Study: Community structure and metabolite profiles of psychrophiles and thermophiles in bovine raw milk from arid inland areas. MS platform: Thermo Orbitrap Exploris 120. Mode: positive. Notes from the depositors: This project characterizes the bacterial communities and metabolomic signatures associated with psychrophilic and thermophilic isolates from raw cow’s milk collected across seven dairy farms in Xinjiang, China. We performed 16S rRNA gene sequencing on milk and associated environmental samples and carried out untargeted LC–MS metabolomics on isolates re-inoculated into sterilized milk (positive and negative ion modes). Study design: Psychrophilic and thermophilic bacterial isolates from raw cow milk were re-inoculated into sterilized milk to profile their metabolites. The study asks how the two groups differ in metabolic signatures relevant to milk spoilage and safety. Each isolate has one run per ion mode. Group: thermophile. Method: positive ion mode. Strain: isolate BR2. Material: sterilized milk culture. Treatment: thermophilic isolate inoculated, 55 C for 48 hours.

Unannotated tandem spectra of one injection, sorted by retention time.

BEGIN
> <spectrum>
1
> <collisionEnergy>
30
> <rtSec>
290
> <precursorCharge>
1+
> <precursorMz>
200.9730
| m/z (Th) | Relative intensity |
| --- | --- |
| 81.0703 | 100 |
| 85.0653 | 57 |
| 95.0856 | 91 |
| 102.0913 | 52 |
END

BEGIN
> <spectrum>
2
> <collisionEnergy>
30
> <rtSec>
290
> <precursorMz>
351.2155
| m/z (Th) | Relative intensity |
| --- | --- |
| 123.1166 | 46 |
| 197.7759 | 28 |
| 213.1468 | 27 |
| 213.1864 | 30 |
| 318.8374 | 26 |
| 351.2150 | 100 |
END

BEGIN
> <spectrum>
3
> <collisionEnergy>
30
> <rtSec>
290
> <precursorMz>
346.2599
| m/z (Th) | Relative intensity |
| --- | --- |
| 73.4643 | 74 |
| 102.0915 | 100 |
| 118.6920 | 58 |
| 161.7229 | 65 |
| 180.2955 | 63 |
| 193.1402 | 77 |
| 239.3137 | 63 |
| 255.3865 | 67 |
END

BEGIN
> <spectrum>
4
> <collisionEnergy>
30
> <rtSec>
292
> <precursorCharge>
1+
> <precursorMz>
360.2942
| m/z (Th) | Relative intensity |
| --- | --- |
| 62.0603 | 14 |
| 102.0916 | 100 |
| 123.1176 | 17 |
| 149.0645 | 21 |
| 360.2957 | 30 |
END

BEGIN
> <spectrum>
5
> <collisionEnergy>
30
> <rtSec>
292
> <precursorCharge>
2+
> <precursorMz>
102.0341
| m/z (Th) | Relative intensity |
| --- | --- |
| 56.9650 | 19 |
| 58.5047 | 8 |
| 59.0606 | 13 |
| 67.5101 | 12 |
| 70.0128 | 41 |
| 79.0181 | 100 |
| 81.5208 | 12 |
| 88.0235 | 20 |
| 90.5261 | 30 |
| 102.0341 | 8 |
END

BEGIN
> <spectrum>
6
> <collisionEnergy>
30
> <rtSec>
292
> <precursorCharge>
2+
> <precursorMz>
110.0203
| m/z (Th) | Relative intensity |
| --- | --- |
| 77.9989 | 42 |
| 87.0042 | 100 |
| 88.0044 | 7 |
| 89.5069 | 48 |
| 98.5123 | 56 |
| 99.5124 | 7 |
| 110.0203 | 38 |
| 113.9640 | 26 |
| 131.9746 | 14 |
| 154.9907 | 7 |
END

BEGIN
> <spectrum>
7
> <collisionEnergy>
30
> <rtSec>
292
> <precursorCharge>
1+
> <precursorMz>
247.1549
| m/z (Th) | Relative intensity |
| --- | --- |
| 50.7268 | 13 |
| 54.4983 | 14 |
| 67.1306 | 16 |
| 95.3899 | 13 |
| 106.1762 | 12 |
| 124.0875 | 100 |
| 132.3959 | 14 |
| 149.7657 | 15 |
END

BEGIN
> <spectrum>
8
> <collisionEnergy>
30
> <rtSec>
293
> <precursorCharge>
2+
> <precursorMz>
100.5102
| m/z (Th) | Relative intensity |
| --- | --- |
| 55.1847 | 5 |
| 55.2908 | 5 |
| 59.0606 | 100 |
| 60.0447 | 11 |
| 67.5103 | 5 |
| 70.0132 | 6 |
| 72.0445 | 5 |
| 79.0183 | 14 |
| 83.0859 | 5 |
| 90.5265 | 5 |
END

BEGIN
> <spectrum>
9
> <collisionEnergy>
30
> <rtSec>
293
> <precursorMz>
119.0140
| m/z (Th) | Relative intensity |
| --- | --- |
| 58.0158 | 4 |
| 59.0732 | 15 |
| 72.0810 | 100 |
| 73.0844 | 4 |
END

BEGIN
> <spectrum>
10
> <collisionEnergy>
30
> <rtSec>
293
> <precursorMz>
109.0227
| m/z (Th) | Relative intensity |
| --- | --- |
| 42.0340 | 23 |
| 68.9935 | 3 |
| 77.0013 | 3 |
| 77.9990 | 35 |
| 86.0066 | 10 |
| 87.0042 | 100 |
| 96.0096 | 3 |
| 98.0143 | 3 |
| 109.0227 | 4 |
END

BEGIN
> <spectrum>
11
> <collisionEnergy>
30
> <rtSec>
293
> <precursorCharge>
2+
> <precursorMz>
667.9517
| m/z (Th) | Relative intensity |
| --- | --- |
| 260.9962 | 95 |
| 293.7404 | 91 |
| 372.5369 | 88 |
| 549.3524 | 100 |
END

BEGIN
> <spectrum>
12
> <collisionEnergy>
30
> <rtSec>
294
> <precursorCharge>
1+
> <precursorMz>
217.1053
| m/z (Th) | Relative intensity |
| --- | --- |
| 49.4257 | 14 |
| 66.8598 | 15 |
| 74.4683 | 16 |
| 113.0430 | 14 |
| 132.7169 | 14 |
| 140.0828 | 16 |
| 217.1051 | 100 |
END

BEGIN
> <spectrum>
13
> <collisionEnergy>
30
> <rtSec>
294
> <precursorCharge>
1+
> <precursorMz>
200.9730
| m/z (Th) | Relative intensity |
| --- | --- |
| 47.0921 | 73 |
| 51.1043 | 88 |
| 53.8401 | 81 |
| 114.9713 | 100 |
| 144.6118 | 96 |
| 150.1924 | 85 |
END

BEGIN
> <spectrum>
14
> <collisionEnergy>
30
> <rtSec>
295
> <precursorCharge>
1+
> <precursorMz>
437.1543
| m/z (Th) | Relative intensity |
| --- | --- |
| 66.8849 | 20 |
| 84.0735 | 20 |
| 377.1374 | 43 |
| 419.1405 | 24 |
| 437.1553 | 100 |
END

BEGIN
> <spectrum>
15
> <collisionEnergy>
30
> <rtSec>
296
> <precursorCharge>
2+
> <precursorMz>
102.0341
| m/z (Th) | Relative intensity |
| --- | --- |
| 56.9650 | 22 |
| 59.0606 | 14 |
| 67.5101 | 14 |
| 70.0127 | 41 |
| 79.0181 | 100 |
| 81.5208 | 13 |
| 88.0234 | 27 |
| 90.5261 | 36 |
| 99.5315 | 10 |
| 102.0341 | 12 |
END

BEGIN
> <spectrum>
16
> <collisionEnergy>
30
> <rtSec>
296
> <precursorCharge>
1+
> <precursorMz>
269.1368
| m/z (Th) | Relative intensity |
| --- | --- |
| 50.9073 | 19 |
| 77.7359 | 18 |
| 78.5972 | 19 |
| 120.2315 | 18 |
| 158.1187 | 22 |
| 269.1381 | 100 |
END

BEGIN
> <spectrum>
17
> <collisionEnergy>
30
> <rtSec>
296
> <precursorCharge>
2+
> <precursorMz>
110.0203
| m/z (Th) | Relative intensity |
| --- | --- |
| 77.9989 | 42 |
| 87.0042 | 100 |
| 88.0044 | 7 |
| 89.5069 | 48 |
| 98.5123 | 59 |
| 99.5124 | 8 |
| 110.0203 | 39 |
| 113.9640 | 28 |
| 131.9746 | 14 |
| 154.9907 | 7 |
END

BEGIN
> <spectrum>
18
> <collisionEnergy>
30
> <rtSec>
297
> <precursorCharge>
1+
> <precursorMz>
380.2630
| m/z (Th) | Relative intensity |
| --- | --- |
| 135.0813 | 100 |
| 188.0034 | 32 |
| 219.1616 | 27 |
| 277.1650 | 49 |
| 295.1729 | 81 |
| 338.2203 | 26 |
END

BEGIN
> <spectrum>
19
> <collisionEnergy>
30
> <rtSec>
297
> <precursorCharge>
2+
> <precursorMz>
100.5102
| m/z (Th) | Relative intensity |
| --- | --- |
| 59.0606 | 100 |
| 60.0447 | 11 |
| 70.0131 | 9 |
| 76.4452 | 5 |
| 79.0181 | 11 |
| 83.0858 | 6 |
| 88.0235 | 6 |
| 90.5258 | 8 |
| 137.8999 | 5 |
END

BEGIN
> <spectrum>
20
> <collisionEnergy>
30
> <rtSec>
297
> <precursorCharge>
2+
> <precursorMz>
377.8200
| m/z (Th) | Relative intensity |
| --- | --- |
| 84.0810 | 35 |
| 102.0918 | 33 |
| 110.0967 | 8 |
| 123.1171 | 35 |
| 234.1783 | 100 |
| 234.6800 | 39 |
| 284.1876 | 24 |
| 288.2902 | 15 |
| 302.1969 | 49 |
| 424.3085 | 16 |
END

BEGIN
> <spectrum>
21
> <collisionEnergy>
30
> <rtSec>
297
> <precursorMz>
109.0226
| m/z (Th) | Relative intensity |
| --- | --- |
| 42.0340 | 23 |
| 68.9935 | 3 |
| 77.0013 | 4 |
| 77.9990 | 37 |
| 86.0066 | 10 |
| 87.0042 | 100 |
| 96.0096 | 3 |
| 98.0143 | 3 |
| 109.0227 | 4 |
END

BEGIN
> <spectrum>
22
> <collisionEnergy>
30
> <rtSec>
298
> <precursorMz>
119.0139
| m/z (Th) | Relative intensity |
| --- | --- |
| 58.0651 | 6 |
| 59.0731 | 13 |
| 72.0810 | 100 |
| 73.0842 | 5 |
END

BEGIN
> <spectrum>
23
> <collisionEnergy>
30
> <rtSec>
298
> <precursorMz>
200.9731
| m/z (Th) | Relative intensity |
| --- | --- |
| 46.4380 | 100 |
| 112.1849 | 93 |
| 127.6465 | 93 |
END

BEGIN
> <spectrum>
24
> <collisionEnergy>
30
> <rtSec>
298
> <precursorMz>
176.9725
| m/z (Th) | Relative intensity |
| --- | --- |
| 40.8588 | 71 |
| 61.9945 | 87 |
| 69.2556 | 70 |
| 145.0292 | 100 |
| 150.3878 | 65 |
| 152.9393 | 67 |
END

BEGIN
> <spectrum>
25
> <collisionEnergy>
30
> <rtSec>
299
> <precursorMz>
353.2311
| m/z (Th) | Relative intensity |
| --- | --- |
| 59.0491 | 36 |
| 103.0755 | 76 |
| 335.5692 | 24 |
| 353.2309 | 100 |
END

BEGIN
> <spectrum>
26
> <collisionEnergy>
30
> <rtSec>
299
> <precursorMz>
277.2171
| m/z (Th) | Relative intensity |
| --- | --- |
| 67.0547 | 54 |
| 77.9534 | 43 |
| 79.0547 | 53 |
| 81.0701 | 96 |
| 91.1102 | 44 |
| 93.0702 | 94 |
| 103.1059 | 52 |
| 107.0857 | 57 |
| 277.2154 | 100 |
END

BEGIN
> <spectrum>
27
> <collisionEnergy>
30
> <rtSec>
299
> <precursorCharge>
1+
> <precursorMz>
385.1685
| m/z (Th) | Relative intensity |
| --- | --- |
| 229.0520 | 24 |
| 267.0701 | 100 |
| 268.0727 | 15 |
| 285.0789 | 28 |
| 308.0953 | 21 |
| 349.1475 | 32 |
END

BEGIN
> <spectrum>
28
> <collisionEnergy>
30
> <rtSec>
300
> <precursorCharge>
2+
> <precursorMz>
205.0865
| m/z (Th) | Relative intensity |
| --- | --- |
| 50.9786 | 18 |
| 60.4252 | 18 |
| 61.7733 | 17 |
| 103.6774 | 17 |
| 109.1987 | 16 |
| 116.0534 | 23 |
| 149.0242 | 100 |
| 199.7022 | 17 |
| 233.3310 | 18 |
| 295.1452 | 19 |
END

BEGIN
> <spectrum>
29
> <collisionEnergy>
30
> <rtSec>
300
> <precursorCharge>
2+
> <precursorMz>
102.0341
| m/z (Th) | Relative intensity |
| --- | --- |
| 56.9650 | 20 |
| 59.0606 | 18 |
| 67.5101 | 13 |
| 70.0128 | 37 |
| 79.0181 | 100 |
| 81.5207 | 14 |
| 88.0234 | 20 |
| 90.5261 | 39 |
| 99.5315 | 8 |
| 102.0341 | 13 |
END

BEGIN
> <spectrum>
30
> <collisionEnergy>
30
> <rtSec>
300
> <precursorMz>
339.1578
| m/z (Th) | Relative intensity |
| --- | --- |
| 57.0702 | 27 |
| 69.0701 | 59 |
| 83.0858 | 32 |
| 97.1013 | 37 |
| 121.1011 | 28 |
| 123.1178 | 29 |
| 309.7354 | 26 |
| 339.1569 | 100 |
END

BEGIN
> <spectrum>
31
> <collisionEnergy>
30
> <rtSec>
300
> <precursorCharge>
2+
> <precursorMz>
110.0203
| m/z (Th) | Relative intensity |
| --- | --- |
| 77.9989 | 42 |
| 87.0042 | 100 |
| 88.0044 | 7 |
| 89.5069 | 53 |
| 98.5123 | 63 |
| 99.5124 | 10 |
| 110.0203 | 46 |
| 113.9640 | 29 |
| 131.9746 | 15 |
| 154.9906 | 9 |
END

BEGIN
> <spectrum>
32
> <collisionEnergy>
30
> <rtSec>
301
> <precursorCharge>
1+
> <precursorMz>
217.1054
| m/z (Th) | Relative intensity |
| --- | --- |
| 63.2766 | 11 |
| 66.2120 | 12 |
| 67.5342 | 11 |
| 67.6510 | 11 |
| 96.4542 | 11 |
| 217.1056 | 100 |
END

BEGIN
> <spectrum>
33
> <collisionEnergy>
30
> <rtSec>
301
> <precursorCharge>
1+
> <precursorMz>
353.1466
| m/z (Th) | Relative intensity |
| --- | --- |
| 101.0067 | 8 |
| 103.0760 | 12 |
| 353.1467 | 100 |
END

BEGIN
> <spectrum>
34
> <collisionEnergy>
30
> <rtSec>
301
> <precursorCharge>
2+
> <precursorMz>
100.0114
| m/z (Th) | Relative intensity |
| --- | --- |
| 45.2538 | 7 |
| 50.2126 | 6 |
| 59.0605 | 100 |
| 60.0447 | 18 |
| 63.8951 | 7 |
| 72.0448 | 8 |
| 75.4955 | 7 |
| 79.9908 | 7 |
| 83.0856 | 7 |
| 115.4323 | 7 |
END

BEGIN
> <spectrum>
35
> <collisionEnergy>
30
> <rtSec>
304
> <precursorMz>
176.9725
| m/z (Th) | Relative intensity |
| --- | --- |
| 63.4821 | 87 |
| 73.3792 | 84 |
| 76.8037 | 90 |
| 131.4454 | 84 |
| 131.4594 | 87 |
| 133.4653 | 96 |
| 140.5880 | 100 |
END

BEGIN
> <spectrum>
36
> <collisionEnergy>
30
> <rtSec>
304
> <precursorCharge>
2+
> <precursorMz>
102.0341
| m/z (Th) | Relative intensity |
| --- | --- |
| 56.9650 | 21 |
| 59.0605 | 20 |
| 67.5102 | 13 |
| 70.0128 | 35 |
| 79.0181 | 100 |
| 81.5208 | 15 |
| 88.0234 | 23 |
| 90.5261 | 37 |
| 99.5314 | 8 |
| 102.0345 | 9 |
END

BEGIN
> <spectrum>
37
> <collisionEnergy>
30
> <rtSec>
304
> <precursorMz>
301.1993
| m/z (Th) | Relative intensity |
| --- | --- |
| 53.9961 | 7 |
| 102.0918 | 15 |
| 131.8906 | 8 |
| 137.0332 | 9 |
| 145.0497 | 9 |
| 153.9091 | 8 |
| 201.7619 | 8 |
| 301.1993 | 100 |
END

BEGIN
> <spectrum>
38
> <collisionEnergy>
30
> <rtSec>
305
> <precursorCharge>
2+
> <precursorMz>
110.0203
| m/z (Th) | Relative intensity |
| --- | --- |
| 77.9989 | 44 |
| 87.0042 | 100 |
| 88.0044 | 9 |
| 89.5069 | 53 |
| 98.5123 | 62 |
| 99.5124 | 10 |
| 110.0203 | 45 |
| 113.9640 | 28 |
| 131.9746 | 14 |
| 154.9907 | 8 |
END

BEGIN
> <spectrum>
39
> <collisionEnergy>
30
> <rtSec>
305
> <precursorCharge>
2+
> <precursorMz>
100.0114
| m/z (Th) | Relative intensity |
| --- | --- |
| 53.8938 | 6 |
| 59.0606 | 100 |
| 60.0450 | 8 |
| 77.3989 | 6 |
| 78.2930 | 7 |
| 82.8042 | 7 |
| 84.2272 | 6 |
| 104.3908 | 6 |
END

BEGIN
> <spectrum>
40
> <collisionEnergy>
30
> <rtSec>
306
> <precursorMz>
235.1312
| m/z (Th) | Relative intensity |
| --- | --- |
| 75.9001 | 5 |
| 86.0967 | 100 |
| 105.0579 | 6 |
| 117.0707 | 5 |
| 235.1316 | 19 |
END

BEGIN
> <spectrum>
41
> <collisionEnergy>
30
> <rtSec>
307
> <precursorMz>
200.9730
| m/z (Th) | Relative intensity |
| --- | --- |
| 55.9349 | 82 |
| 93.9827 | 77 |
| 114.9722 | 100 |
END

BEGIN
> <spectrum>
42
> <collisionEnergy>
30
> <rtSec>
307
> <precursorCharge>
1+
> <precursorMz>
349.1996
| m/z (Th) | Relative intensity |
| --- | --- |
| 71.1668 | 25 |
| 267.8217 | 29 |
| 349.1978 | 100 |
END

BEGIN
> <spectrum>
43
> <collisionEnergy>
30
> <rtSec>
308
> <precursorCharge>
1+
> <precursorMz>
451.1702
| m/z (Th) | Relative intensity |
| --- | --- |
| 216.2382 | 36 |
| 377.1351 | 48 |
| 419.1350 | 30 |
| 451.1710 | 100 |
END

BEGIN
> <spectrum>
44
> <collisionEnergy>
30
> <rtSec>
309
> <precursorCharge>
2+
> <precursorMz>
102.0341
| m/z (Th) | Relative intensity |
| --- | --- |
| 56.9649 | 20 |
| 59.0605 | 27 |
| 67.5102 | 13 |
| 70.0128 | 34 |
| 79.0181 | 100 |
| 81.5209 | 12 |
| 88.0233 | 25 |
| 90.5262 | 38 |
| 99.5315 | 8 |
| 102.0341 | 13 |
END

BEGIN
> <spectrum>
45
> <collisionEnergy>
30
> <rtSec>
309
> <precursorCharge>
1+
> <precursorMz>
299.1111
| m/z (Th) | Relative intensity |
| --- | --- |
| 50.7641 | 23 |
| 75.6784 | 23 |
| 97.1348 | 27 |
| 118.2363 | 25 |
| 299.1114 | 100 |
END

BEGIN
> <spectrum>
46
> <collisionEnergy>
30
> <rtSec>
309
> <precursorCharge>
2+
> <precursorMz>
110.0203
| m/z (Th) | Relative intensity |
| --- | --- |
| 77.9990 | 43 |
| 87.0043 | 100 |
| 88.0044 | 10 |
| 89.5070 | 53 |
| 98.5123 | 58 |
| 99.5125 | 11 |
| 110.0204 | 42 |
| 113.9640 | 27 |
| 131.9747 | 14 |
| 154.9907 | 8 |
END

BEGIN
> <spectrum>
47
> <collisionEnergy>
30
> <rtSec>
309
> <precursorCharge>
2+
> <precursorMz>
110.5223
| m/z (Th) | Relative intensity |
| --- | --- |
| 77.9989 | 45 |
| 87.0042 | 100 |
| 88.0044 | 15 |
| 88.5033 | 14 |
| 89.5069 | 39 |
| 98.5123 | 50 |
| 99.5125 | 16 |
| 100.0114 | 7 |
| 113.9640 | 28 |
| 131.9746 | 11 |
END

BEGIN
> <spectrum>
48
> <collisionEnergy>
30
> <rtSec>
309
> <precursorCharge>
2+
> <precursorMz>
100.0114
| m/z (Th) | Relative intensity |
| --- | --- |
| 52.0936 | 6 |
| 52.5051 | 6 |
| 59.0605 | 100 |
| 60.0447 | 11 |
| 67.9324 | 6 |
| 72.0452 | 7 |
END

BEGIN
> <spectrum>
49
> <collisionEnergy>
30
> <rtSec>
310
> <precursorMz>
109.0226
| m/z (Th) | Relative intensity |
| --- | --- |
| 42.0340 | 21 |
| 68.9936 | 2 |
| 77.0014 | 3 |
| 77.9989 | 33 |
| 86.0066 | 10 |
| 87.0042 | 100 |
| 96.0095 | 4 |
| 109.0227 | 2 |
END

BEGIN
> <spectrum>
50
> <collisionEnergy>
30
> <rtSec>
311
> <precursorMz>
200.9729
| m/z (Th) | Relative intensity |
| --- | --- |
| 47.0770 | 88 |
| 65.5317 | 90 |
| 73.8029 | 89 |
| 80.6456 | 100 |
| 105.2433 | 90 |
| 150.0541 | 100 |
END

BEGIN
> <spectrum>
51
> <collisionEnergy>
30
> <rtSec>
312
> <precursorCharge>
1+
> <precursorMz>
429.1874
| m/z (Th) | Relative intensity |
| --- | --- |
| 75.8780 | 22 |
| 124.0736 | 24 |
| 154.0509 | 42 |
| 182.0818 | 100 |
| 208.0612 | 73 |
| 254.1009 | 29 |
| 262.2704 | 23 |
| 357.7002 | 25 |
END

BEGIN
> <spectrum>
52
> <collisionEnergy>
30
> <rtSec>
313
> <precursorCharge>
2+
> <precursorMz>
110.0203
| m/z (Th) | Relative intensity |
| --- | --- |
| 77.9990 | 42 |
| 87.0042 | 100 |
| 88.0044 | 11 |
| 89.5070 | 50 |
| 98.5123 | 61 |
| 99.5125 | 13 |
| 110.0203 | 43 |
| 113.9640 | 27 |
| 131.9746 | 13 |
| 154.9907 | 8 |
END

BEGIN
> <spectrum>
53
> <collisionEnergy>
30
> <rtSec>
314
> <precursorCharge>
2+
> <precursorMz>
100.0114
| m/z (Th) | Relative intensity |
| --- | --- |
| 55.0178 | 2 |
| 55.0545 | 4 |
| 59.0606 | 100 |
| 60.0446 | 13 |
| 72.0443 | 4 |
| 83.0128 | 3 |
| 83.0859 | 4 |
END

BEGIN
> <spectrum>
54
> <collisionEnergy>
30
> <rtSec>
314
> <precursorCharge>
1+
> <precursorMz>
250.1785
| m/z (Th) | Relative intensity |
| --- | --- |
| 99.8523 | 49 |
| 159.9491 | 51 |
| 200.8770 | 60 |
| 250.1803 | 100 |
END

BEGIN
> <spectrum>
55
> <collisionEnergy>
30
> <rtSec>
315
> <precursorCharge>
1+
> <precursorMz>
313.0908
| m/z (Th) | Relative intensity |
| --- | --- |
| 57.0700 | 100 |
| 71.0863 | 98 |
| 213.9164 | 82 |
| 215.8452 | 79 |
| 308.9042 | 83 |
END

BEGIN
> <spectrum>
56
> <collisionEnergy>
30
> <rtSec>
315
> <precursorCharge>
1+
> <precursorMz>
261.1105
| m/z (Th) | Relative intensity |
| --- | --- |
| 58.9354 | 59 |
| 120.1189 | 60 |
| 261.1074 | 100 |
END

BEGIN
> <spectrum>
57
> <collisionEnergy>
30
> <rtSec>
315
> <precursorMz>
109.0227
| m/z (Th) | Relative intensity |
| --- | --- |
| 42.0340 | 22 |
| 68.9935 | 3 |
| 77.0013 | 3 |
| 77.9990 | 39 |
| 86.0066 | 10 |
| 87.0042 | 100 |
| 96.0096 | 4 |
| 109.0226 | 2 |
END

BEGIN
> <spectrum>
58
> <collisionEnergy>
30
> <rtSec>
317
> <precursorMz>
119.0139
| m/z (Th) | Relative intensity |
| --- | --- |
| 55.0546 | 5 |
| 58.0653 | 7 |
| 59.0731 | 14 |
| 72.0810 | 100 |
END

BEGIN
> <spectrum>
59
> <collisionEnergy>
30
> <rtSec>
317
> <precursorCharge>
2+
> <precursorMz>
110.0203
| m/z (Th) | Relative intensity |
| --- | --- |
| 77.9990 | 43 |
| 87.0043 | 100 |
| 88.0045 | 15 |
| 89.5070 | 56 |
| 98.5123 | 64 |
| 99.5125 | 18 |
| 110.0204 | 52 |
| 113.9640 | 29 |
| 131.9747 | 15 |
| 154.9907 | 9 |
END

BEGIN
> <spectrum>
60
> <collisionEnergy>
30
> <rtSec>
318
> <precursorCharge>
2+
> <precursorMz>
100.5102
| m/z (Th) | Relative intensity |
| --- | --- |
| 59.0606 | 100 |
| 60.0447 | 10 |
| 61.6725 | 3 |
| 70.0127 | 4 |
| 79.0182 | 8 |
| 112.0777 | 4 |
| 130.6716 | 3 |
| 192.5062 | 3 |
END

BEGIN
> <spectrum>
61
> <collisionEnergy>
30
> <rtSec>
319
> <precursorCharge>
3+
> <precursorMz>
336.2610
| m/z (Th) | Relative intensity |
| --- | --- |
| 123.1174 | 100 |
| 145.0511 | 23 |
| 184.1350 | 27 |
| 202.1081 | 93 |
| 283.2646 | 52 |
| 302.1980 | 42 |
| 312.2537 | 60 |
| 312.7563 | 32 |
| 324.2177 | 35 |
| 340.3235 | 90 |
END

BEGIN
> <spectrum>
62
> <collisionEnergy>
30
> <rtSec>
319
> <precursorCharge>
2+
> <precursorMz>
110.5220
| m/z (Th) | Relative intensity |
| --- | --- |
| 77.9990 | 45 |
| 87.0043 | 100 |
| 88.0045 | 22 |
| 88.5034 | 27 |
| 89.5070 | 37 |
| 98.5123 | 51 |
| 99.5125 | 21 |
| 100.0115 | 15 |
| 113.9640 | 26 |
| 131.9747 | 12 |
END

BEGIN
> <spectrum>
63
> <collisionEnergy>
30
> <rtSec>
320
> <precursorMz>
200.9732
| m/z (Th) | Relative intensity |
| --- | --- |
| 57.0701 | 100 |
| 66.8059 | 47 |
| 74.2190 | 56 |
| 92.4115 | 52 |
| 150.3040 | 59 |
END

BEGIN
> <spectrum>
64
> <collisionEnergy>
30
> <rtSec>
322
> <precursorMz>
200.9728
| m/z (Th) | Relative intensity |
| --- | --- |
| 57.0702 | 100 |
| 71.0861 | 30 |
| 156.0052 | 27 |
END

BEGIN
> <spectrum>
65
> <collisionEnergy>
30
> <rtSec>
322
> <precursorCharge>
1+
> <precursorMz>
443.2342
| m/z (Th) | Relative intensity |
| --- | --- |
| 443.2340 | 100 |
END

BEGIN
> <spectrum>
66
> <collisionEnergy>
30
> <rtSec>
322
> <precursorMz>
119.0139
| m/z (Th) | Relative intensity |
| --- | --- |
| 59.0731 | 11 |
| 72.0810 | 100 |
| 73.0845 | 7 |
| 91.0551 | 8 |
END

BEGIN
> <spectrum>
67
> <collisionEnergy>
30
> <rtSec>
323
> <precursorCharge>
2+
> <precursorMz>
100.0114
| m/z (Th) | Relative intensity |
| --- | --- |
| 55.0544 | 8 |
| 57.4146 | 5 |
| 59.0606 | 100 |
| 60.0445 | 8 |
| 72.0452 | 6 |
| 75.1727 | 4 |
| 150.4499 | 5 |
| 164.0659 | 5 |
END

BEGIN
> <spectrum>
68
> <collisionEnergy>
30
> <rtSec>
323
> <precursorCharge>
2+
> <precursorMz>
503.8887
| m/z (Th) | Relative intensity |
| --- | --- |
| 123.1171 | 41 |
| 202.1083 | 36 |
| 283.2641 | 27 |
| 284.1886 | 19 |
| 324.2156 | 8 |
| 340.3219 | 100 |
| 341.3269 | 19 |
| 385.2690 | 9 |
| 585.3771 | 23 |
| 823.6073 | 16 |
END

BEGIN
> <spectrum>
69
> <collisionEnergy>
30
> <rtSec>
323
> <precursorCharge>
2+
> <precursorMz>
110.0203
| m/z (Th) | Relative intensity |
| --- | --- |
| 77.9990 | 41 |
| 87.0043 | 100 |
| 88.0045 | 18 |
| 89.5070 | 58 |
| 98.5123 | 71 |
| 99.5125 | 22 |
| 110.0203 | 60 |
| 113.9640 | 27 |
| 131.9746 | 14 |
| 154.9907 | 10 |
END

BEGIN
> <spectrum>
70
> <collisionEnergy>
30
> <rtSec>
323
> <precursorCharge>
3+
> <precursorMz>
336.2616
| m/z (Th) | Relative intensity |
| --- | --- |
| 123.1172 | 100 |
| 193.1395 | 51 |
| 202.1080 | 71 |
| 283.2637 | 45 |
| 302.1967 | 38 |
| 312.2547 | 19 |
| 340.3219 | 92 |
| 341.3254 | 16 |
| 345.2403 | 20 |
| 540.4297 | 22 |
END

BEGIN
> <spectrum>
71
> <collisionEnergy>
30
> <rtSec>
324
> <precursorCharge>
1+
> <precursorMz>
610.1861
| m/z (Th) | Relative intensity |
| --- | --- |
| 73.0471 | 43 |
| 91.0577 | 32 |
| 114.0735 | 13 |
| 167.0560 | 19 |
| 221.0856 | 27 |
| 239.0962 | 42 |
| 285.0104 | 56 |
| 299.0632 | 48 |
| 355.0706 | 100 |
| 418.9946 | 16 |
END

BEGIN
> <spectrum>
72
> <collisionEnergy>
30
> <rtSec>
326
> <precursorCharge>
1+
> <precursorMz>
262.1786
| m/z (Th) | Relative intensity |
| --- | --- |
| 125.8892 | 27 |
| 262.1799 | 100 |
END

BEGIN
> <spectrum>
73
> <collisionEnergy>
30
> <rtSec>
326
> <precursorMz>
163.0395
| m/z (Th) | Relative intensity |
| --- | --- |
| 163.0395 | 100 |
| 163.1124 | 13 |
| 163.1496 | 4 |
| 164.0437 | 4 |
| 170.6076 | 4 |
| 348.7123 | 3 |
| 590.2054 | 4 |
END

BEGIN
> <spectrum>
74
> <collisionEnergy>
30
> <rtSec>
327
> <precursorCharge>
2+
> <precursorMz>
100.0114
| m/z (Th) | Relative intensity |
| --- | --- |
| 55.0546 | 3 |
| 59.0606 | 100 |
| 60.0446 | 11 |
| 83.0128 | 4 |
| 83.0498 | 2 |
| 83.0858 | 4 |
END

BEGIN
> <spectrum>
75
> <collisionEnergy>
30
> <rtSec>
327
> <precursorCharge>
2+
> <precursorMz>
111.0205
| m/z (Th) | Relative intensity |
| --- | --- |
| 77.9990 | 40 |
| 79.4981 | 34 |
| 87.0043 | 91 |
| 88.0045 | 54 |
| 88.5034 | 100 |
| 89.5070 | 38 |
| 91.0061 | 29 |
| 98.5123 | 48 |
| 99.5125 | 53 |
| 100.0114 | 63 |
END

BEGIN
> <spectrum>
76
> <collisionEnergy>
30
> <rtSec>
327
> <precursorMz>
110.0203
| m/z (Th) | Relative intensity |
| --- | --- |
| 42.0340 | 26 |
| 77.9990 | 40 |
| 86.0066 | 4 |
| 87.0043 | 100 |
| 88.0045 | 20 |
| 96.0096 | 4 |
| 97.0098 | 6 |
| 99.0136 | 3 |
| 100.0114 | 3 |
| 110.0204 | 24 |
END

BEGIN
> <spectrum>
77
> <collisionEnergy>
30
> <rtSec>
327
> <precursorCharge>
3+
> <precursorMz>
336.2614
| m/z (Th) | Relative intensity |
| --- | --- |
| 123.1171 | 100 |
| 193.1388 | 53 |
| 202.1084 | 69 |
| 283.2634 | 60 |
| 302.1968 | 56 |
| 312.2542 | 18 |
| 324.2179 | 15 |
| 340.3206 | 87 |
| 341.3256 | 23 |
| 345.2413 | 21 |
END

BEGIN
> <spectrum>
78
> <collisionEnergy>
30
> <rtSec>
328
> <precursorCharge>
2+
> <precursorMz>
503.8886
| m/z (Th) | Relative intensity |
| --- | --- |
| 114.6972 | 13 |
| 123.1169 | 27 |
| 202.1087 | 35 |
| 267.1554 | 12 |
| 283.2636 | 19 |
| 340.3220 | 100 |
| 341.3285 | 18 |
| 585.3765 | 15 |
| 823.6050 | 14 |
END

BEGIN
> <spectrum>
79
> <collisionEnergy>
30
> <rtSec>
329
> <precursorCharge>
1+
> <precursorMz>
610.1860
| m/z (Th) | Relative intensity |
| --- | --- |
| 73.0471 | 45 |
| 91.0577 | 32 |
| 167.0566 | 17 |
| 221.0851 | 23 |
| 239.0966 | 29 |
| 285.0106 | 67 |
| 299.0627 | 36 |
| 355.0716 | 100 |
| 400.9828 | 17 |
| 418.9983 | 26 |
END

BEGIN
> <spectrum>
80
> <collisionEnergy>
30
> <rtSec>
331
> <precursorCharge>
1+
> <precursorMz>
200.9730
| m/z (Th) | Relative intensity |
| --- | --- |
| 57.0700 | 96 |
| 86.9077 | 88 |
| 154.0422 | 100 |
| 183.0649 | 94 |
END

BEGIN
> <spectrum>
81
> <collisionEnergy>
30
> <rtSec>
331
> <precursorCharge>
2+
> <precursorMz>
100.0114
| m/z (Th) | Relative intensity |
| --- | --- |
| 55.0545 | 3 |
| 59.0606 | 100 |
| 60.0445 | 9 |
| 83.0133 | 4 |
| 83.0858 | 3 |
END

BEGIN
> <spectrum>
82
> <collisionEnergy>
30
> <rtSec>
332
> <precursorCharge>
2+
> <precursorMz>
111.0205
| m/z (Th) | Relative intensity |
| --- | --- |
| 77.9990 | 36 |
| 79.4981 | 32 |
| 87.0043 | 78 |
| 88.0045 | 50 |
| 88.5034 | 100 |
| 89.5070 | 28 |
| 91.0061 | 32 |
| 98.5123 | 42 |
| 99.5125 | 53 |
| 100.0114 | 61 |
END

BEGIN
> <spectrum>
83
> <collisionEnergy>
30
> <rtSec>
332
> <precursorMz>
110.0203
| m/z (Th) | Relative intensity |
| --- | --- |
| 42.0340 | 27 |
| 77.9989 | 41 |
| 86.0066 | 4 |
| 87.0042 | 100 |
| 88.0044 | 23 |
| 96.0096 | 4 |
| 97.0097 | 6 |
| 99.0138 | 4 |
| 100.0114 | 4 |
| 110.0203 | 26 |
END

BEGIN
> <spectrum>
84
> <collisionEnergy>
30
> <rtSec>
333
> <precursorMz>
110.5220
| m/z (Th) | Relative intensity |
| --- | --- |
| 42.0340 | 32 |
| 77.9989 | 38 |
| 78.9991 | 3 |
| 87.0042 | 100 |
| 88.0044 | 39 |
| 91.0061 | 15 |
| 96.0095 | 4 |
| 97.0098 | 10 |
| 99.0136 | 5 |
| 100.0114 | 33 |
END

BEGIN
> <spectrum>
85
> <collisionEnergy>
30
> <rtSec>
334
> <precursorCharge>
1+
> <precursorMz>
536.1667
| m/z (Th) | Relative intensity |
| --- | --- |
| 65.9480 | 14 |
| 78.0940 | 12 |
| 149.0455 | 27 |
| 167.0560 | 28 |
| 281.0535 | 28 |
| 299.0639 | 100 |
| 300.0650 | 19 |
| 344.9782 | 37 |
| 359.0293 | 14 |
| 415.0409 | 14 |
END

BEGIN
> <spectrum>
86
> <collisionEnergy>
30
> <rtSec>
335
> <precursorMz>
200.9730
| m/z (Th) | Relative intensity |
| --- | --- |
| 88.3363 | 100 |
END

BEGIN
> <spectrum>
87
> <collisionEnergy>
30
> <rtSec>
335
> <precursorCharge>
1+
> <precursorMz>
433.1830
| m/z (Th) | Relative intensity |
| --- | --- |
| 86.0127 | 32 |
| 222.0406 | 50 |
| 250.0718 | 100 |
| 266.0684 | 79 |
| 278.0665 | 76 |
| 282.0974 | 50 |
| 296.1166 | 40 |
END

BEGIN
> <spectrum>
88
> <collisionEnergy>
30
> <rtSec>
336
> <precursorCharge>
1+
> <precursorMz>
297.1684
| m/z (Th) | Relative intensity |
| --- | --- |
| 94.2878 | 4 |
| 181.5983 | 4 |
| 297.1684 | 100 |
END

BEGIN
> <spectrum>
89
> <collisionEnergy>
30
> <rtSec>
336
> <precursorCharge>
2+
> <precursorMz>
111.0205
| m/z (Th) | Relative intensity |
| --- | --- |
| 77.9989 | 27 |
| 79.4980 | 30 |
| 87.0043 | 59 |
| 88.0045 | 46 |
| 88.5034 | 100 |
| 89.5070 | 27 |
| 91.0061 | 31 |
| 98.5123 | 34 |
| 99.5125 | 45 |
| 100.0114 | 62 |
END

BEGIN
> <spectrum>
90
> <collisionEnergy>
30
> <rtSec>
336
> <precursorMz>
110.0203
| m/z (Th) | Relative intensity |
| --- | --- |
| 42.0340 | 28 |
| 77.9989 | 43 |
| 86.0066 | 4 |
| 87.0042 | 100 |
| 88.0044 | 28 |
| 96.0095 | 3 |
| 97.0097 | 7 |
| 99.0138 | 4 |
| 100.0113 | 5 |
| 110.0203 | 27 |
END

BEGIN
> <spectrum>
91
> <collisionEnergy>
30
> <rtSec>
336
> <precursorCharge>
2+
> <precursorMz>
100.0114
| m/z (Th) | Relative intensity |
| --- | --- |
| 51.1249 | 4 |
| 54.2929 | 5 |
| 59.0606 | 100 |
| 60.0446 | 12 |
| 63.4180 | 4 |
| 98.0117 | 4 |
| 182.7983 | 5 |
END

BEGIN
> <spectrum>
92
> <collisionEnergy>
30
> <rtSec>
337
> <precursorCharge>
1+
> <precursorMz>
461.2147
| m/z (Th) | Relative intensity |
| --- | --- |
| 80.9501 | 98 |
| 83.8565 | 100 |
| 147.2146 | 96 |
| 170.6913 | 97 |
| 232.2803 | 97 |
END

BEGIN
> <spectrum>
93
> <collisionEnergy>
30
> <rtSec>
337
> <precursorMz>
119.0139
| m/z (Th) | Relative intensity |
| --- | --- |
| 55.0544 | 6 |
| 59.0731 | 14 |
| 72.0810 | 100 |
| 73.0844 | 5 |
END

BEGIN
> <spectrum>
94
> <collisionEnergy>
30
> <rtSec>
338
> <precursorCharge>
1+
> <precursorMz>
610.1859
| m/z (Th) | Relative intensity |
| --- | --- |
| 73.0470 | 67 |
| 91.0579 | 32 |
| 114.0740 | 24 |
| 167.0564 | 27 |
| 221.0858 | 24 |
| 239.0957 | 35 |
| 285.0106 | 74 |
| 299.0623 | 52 |
| 355.0712 | 100 |
| 418.9930 | 19 |
END

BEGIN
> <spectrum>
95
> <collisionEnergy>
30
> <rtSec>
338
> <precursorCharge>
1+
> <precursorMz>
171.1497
| m/z (Th) | Relative intensity |
| --- | --- |
| 46.0653 | 100 |
| 57.0704 | 12 |
| 72.0448 | 51 |
| 83.0858 | 20 |
| 83.9549 | 10 |
| 89.0711 | 87 |
| 131.0564 | 9 |
| 171.1516 | 64 |
END

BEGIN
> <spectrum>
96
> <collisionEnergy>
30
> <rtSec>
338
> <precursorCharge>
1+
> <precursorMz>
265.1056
| m/z (Th) | Relative intensity |
| --- | --- |
| 57.5235 | 97 |
| 66.6122 | 96 |
| 79.1082 | 87 |
| 242.8100 | 100 |
END

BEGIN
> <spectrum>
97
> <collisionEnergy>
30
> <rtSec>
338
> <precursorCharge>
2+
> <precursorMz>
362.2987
| m/z (Th) | Relative intensity |
| --- | --- |
| 85.0649 | 22 |
| 123.1171 | 40 |
| 202.1080 | 68 |
| 283.2641 | 74 |
| 302.1971 | 23 |
| 312.2542 | 54 |
| 312.7555 | 23 |
| 340.3221 | 100 |
| 341.3251 | 25 |
| 583.4692 | 25 |
END

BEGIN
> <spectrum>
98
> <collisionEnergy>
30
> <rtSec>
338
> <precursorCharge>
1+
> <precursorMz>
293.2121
| m/z (Th) | Relative intensity |
| --- | --- |
| 107.0852 | 87 |
| 133.1011 | 60 |
| 219.1760 | 74 |
| 275.2011 | 96 |
| 293.2145 | 100 |
END

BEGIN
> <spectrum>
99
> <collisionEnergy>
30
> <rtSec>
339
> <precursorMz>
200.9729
| m/z (Th) | Relative intensity |
| --- | --- |
| 130.9978 | 100 |
| 154.0436 | 97 |
END

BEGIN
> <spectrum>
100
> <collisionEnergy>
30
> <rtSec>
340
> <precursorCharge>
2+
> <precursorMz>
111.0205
| m/z (Th) | Relative intensity |
| --- | --- |
| 77.9989 | 22 |
| 79.4980 | 31 |
| 87.0042 | 54 |
| 88.0045 | 42 |
| 88.5033 | 100 |
| 91.0060 | 29 |
| 98.5123 | 27 |
| 99.5125 | 46 |
| 100.0114 | 63 |
| 111.0205 | 21 |
END
